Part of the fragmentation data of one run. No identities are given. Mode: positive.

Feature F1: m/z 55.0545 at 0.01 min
55.055 <100%>
53.039 <36%>
53.003 <19%>
51.023 <2%>

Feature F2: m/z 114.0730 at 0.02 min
72.937 <100%>
90.948 <65%>
91.057 <17%>
108.958 <17%>
73.047 <4%>
72.081 <4%>
86.071 <2%>
55.935 <2%>

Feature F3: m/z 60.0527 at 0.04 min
60.053 <100%>
54.006 <1%>
53.901 <1%>

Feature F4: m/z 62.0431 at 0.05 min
62.043 <100%>
59.521 <4%>

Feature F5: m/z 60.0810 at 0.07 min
60.081 <100%>
54.006 <2%>

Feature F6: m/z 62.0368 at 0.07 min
62.037 <100%>
59.521 <8%>
58.998 <5%>
60.313 <4%>
59.665 <3%>

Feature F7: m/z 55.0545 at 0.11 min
55.055 <100%>
53.039 <42%>
53.003 <18%>
51.023 <1%>
51.337 <1%>

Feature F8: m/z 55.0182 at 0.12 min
53.039 <100%>
53.003 <45%>
55.018 <12%>
51.023 <4%>

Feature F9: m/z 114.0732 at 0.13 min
72.937 <100%>
90.948 <63%>
91.057 <17%>
108.958 <15%>
73.047 <4%>
72.081 <4%>
86.071 <3%>
55.935 <1%>

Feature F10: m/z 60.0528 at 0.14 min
60.053 <100%>
54.006 <1%>
52.962 <1%>

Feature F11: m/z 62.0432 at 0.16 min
62.043 <100%>
59.521 <7%>
57.788 <3%>
52.055 <2%>

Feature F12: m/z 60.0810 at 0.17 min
60.081 <100%>
57.987 <2%>

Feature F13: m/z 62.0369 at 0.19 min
62.037 <100%>
59.521 <11%>
59.245 <4%>

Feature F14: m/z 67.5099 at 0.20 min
56.965 <100%>
65.038 <10%>
65.525 <8%>
53.003 <7%>
55.398 <6%>
57.173 <6%>
50.245 <5%>

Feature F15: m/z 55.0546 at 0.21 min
55.055 <100%>
53.039 <39%>
53.003 <16%>
51.023 <2%>

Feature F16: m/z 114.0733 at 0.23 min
72.937 <100%>
90.948 <64%>
108.958 <18%>
91.057 <18%>
72.081 <4%>
73.047 <4%>
86.071 <2%>
55.935 <1%>
86.060 <1%>

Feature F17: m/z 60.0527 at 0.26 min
60.053 <100%>
54.006 <1%>

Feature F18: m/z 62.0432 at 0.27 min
62.043 <100%>
59.521 <4%>

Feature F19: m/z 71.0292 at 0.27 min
59.521 <100%>
68.527 <66%>
71.029 <45%>
55.935 <27%>
69.027 <11%>
53.003 <10%>
58.998 <10%>
56.965 <8%>
60.022 <8%>
53.039 <6%>
61.159 <6%>
53.641 <5%>

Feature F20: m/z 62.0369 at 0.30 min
62.037 <100%>
59.521 <7%>

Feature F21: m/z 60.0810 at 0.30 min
60.081 <100%>
54.006 <1%>

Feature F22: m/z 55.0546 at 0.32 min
55.055 <100%>
53.039 <40%>
53.003 <15%>
51.023 <2%>

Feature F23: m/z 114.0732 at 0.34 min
72.937 <100%>
90.948 <63%>
91.057 <18%>
108.958 <18%>
72.081 <4%>
73.047 <4%>
86.071 <3%>
55.935 <1%>
68.050 <1%>

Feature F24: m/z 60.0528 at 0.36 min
60.045 <100%>
60.053 <82%>
60.081 <50%>
59.931 <1%>

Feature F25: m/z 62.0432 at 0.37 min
62.043 <100%>
54.978 <3%>
51.093 <3%>
53.125 <3%>

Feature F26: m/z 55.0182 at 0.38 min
53.039 <100%>
53.003 <46%>
55.018 <11%>
51.023 <5%>

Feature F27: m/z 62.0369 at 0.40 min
62.037 <100%>
59.521 <10%>

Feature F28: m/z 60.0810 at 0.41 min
60.045 <100%>
60.053 <82%>
60.081 <51%>

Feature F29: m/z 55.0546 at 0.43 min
55.055 <100%>
53.039 <38%>
53.003 <16%>

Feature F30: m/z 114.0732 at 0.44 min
72.937 <100%>
90.948 <62%>
91.057 <18%>
108.958 <17%>
73.047 <4%>
72.081 <4%>
86.071 <2%>
55.935 <2%>

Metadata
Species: Homo sapiens
This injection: material: serum (reference material SRM 909c); method: LC-MS/MS positive, data-dependent MS2 setting IE1
Dataset: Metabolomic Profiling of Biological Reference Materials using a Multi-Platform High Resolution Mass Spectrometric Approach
